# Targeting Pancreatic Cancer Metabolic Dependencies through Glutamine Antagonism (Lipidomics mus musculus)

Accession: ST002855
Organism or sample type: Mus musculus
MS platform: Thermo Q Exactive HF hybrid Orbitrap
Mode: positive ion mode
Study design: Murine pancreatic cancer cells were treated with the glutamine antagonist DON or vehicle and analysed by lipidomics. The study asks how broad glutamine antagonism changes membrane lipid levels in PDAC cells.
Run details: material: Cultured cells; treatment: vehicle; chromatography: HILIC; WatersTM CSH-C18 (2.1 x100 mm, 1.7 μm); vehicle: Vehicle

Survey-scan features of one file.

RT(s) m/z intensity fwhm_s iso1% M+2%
8 452.3214 1.3e6 30 - -
10 419.3156 2.2e6 34 30 4
10 399.3468 1.3e6 26 25 -
10 478.2643 8.8e5 7 27 -
10 433.3313 6.3e5 34 28 4
10 410.2384 4.7e5 18 20 -
10 351.2505 3.5e5 14 21 -
11 450.2333 5.2e7 9 22 4
11 455.1879 1.8e7 7 22 4
11 433.2069 1.3e7 9 22 3
11 491.2596 1.8e6 7 26 3
11 406.2071 1.8e6 18 20 3
11 389.1804 1.4e6 15 19 3
11 471.1622 4.7e5 6 16 -
11 464.2121 4.6e5 6 20 -
11 411.1624 3.0e5 7 21 -
11 448.2182 2.5e5 6 - -
11 464.2486 2.4e5 7 19 -
41 383.2039 3.2e5 36 18 -
41 361.2219 2.8e5 25 19 -
55 403.2327 1.4e6 4 24 3
55 425.2147 6.9e5 4 22 3
68 664.1171 2.7e5 7 23 -
70 631.8042 3.9e6 5 12 1
70 713.0674 3.8e5 5 35 74
70 711.0706 3.0e5 5 38 -
71 672.8307 1.0e6 7 12 7
71 701.8824 2.6e5 7 - -
75 490.9632 3.1e5 4 - -
75 383.2040 2.8e5 11 26 -
76 433.0047 9.9e6 6 10 2
76 515.0079 8.7e6 6 13 3
76 500.9921 5.3e6 7 12 3
76 597.0110 4.6e6 5 14 4
76 418.9890 4.1e6 7 10 -
76 582.9953 3.6e6 5 14 3
76 351.0014 2.2e6 7 11 -
76 455.1886 1.4e6 10 21 3
76 486.9764 1.3e6 7 13 -
76 568.9796 1.3e6 6 14 -
76 843.0201 6.7e5 5 - -
76 404.9733 6.2e5 7 7 -
76 545.0185 4.6e5 6 - -
76 463.0151 4.0e5 6 - -
76 504.0780 3.8e5 5 - -
76 586.0813 3.2e5 5 - -
76 359.2403 3.1e5 9 20 -
76 993.0110 3.1e5 5 - -
76 627.0216 3.0e5 5 - -
76 490.0625 2.7e5 6 - -
76 472.9609 2.6e5 6 - -
76 399.1781 2.5e5 10 19 -
76 362.0950 2.4e5 6 - -
77 448.9787 2.9e6 6 9 7
77 664.9987 2.7e6 5 17 -
77 679.0142 2.6e6 5 16 -
77 530.9818 2.4e6 6 14 7
77 747.0016 1.8e6 5 20 -
77 516.9661 1.6e6 6 15 5
77 761.0172 1.5e6 5 - -
77 434.9628 1.3e6 6 10 5
77 829.0047 1.3e6 5 23 -
77 612.9851 1.2e6 6 13 -
77 366.9753 1.2e6 6 9 6
77 650.9831 1.2e6 6 15 -
77 598.9693 1.1e6 6 14 8
77 732.9861 1.0e6 6 20 -
77 814.9890 9.3e5 6 22 -
77 680.9725 8.7e5 6 16 -
77 694.9883 6.9e5 6 - -
77 762.9757 6.3e5 6 - -
77 471.1628 5.7e5 9 20 10
77 911.0077 5.5e5 5 28 -
77 502.9503 5.3e5 6 8 -
77 844.9786 5.2e5 6 - -
77 896.9921 5.2e5 6 24 -
77 776.9911 4.6e5 5 - -
77 666.9569 4.6e5 6 - -
77 978.9954 4.5e5 6 21 -
77 830.9630 4.5e5 6 - -
77 584.9536 4.5e5 6 - -
77 748.9600 4.4e5 6 20 -
77 800.9734 4.2e5 6 20 -
77 546.9559 3.7e5 6 - -
77 718.9704 3.6e5 6 17 -
77 464.9526 3.6e5 6 - -
77 636.9674 3.2e5 6 13 -
77 532.9401 3.1e5 6 - -
77 925.0231 3.1e5 5 - -
77 912.9659 3.1e5 6 - -
77 882.9764 2.8e5 6 - -
77 964.9795 2.7e5 6 - -
77 858.9941 2.7e5 5 - -
77 816.9476 2.6e5 6 - -
77 926.9811 2.6e5 6 - -
77 420.9472 2.4e5 6 - -
93 477.3803 4.4e5 8 29 4
93 376.2597 3.5e5 8 26 2
93 463.3644 3.4e5 8 27 4
99 376.3576 7.8e5 9 27 4
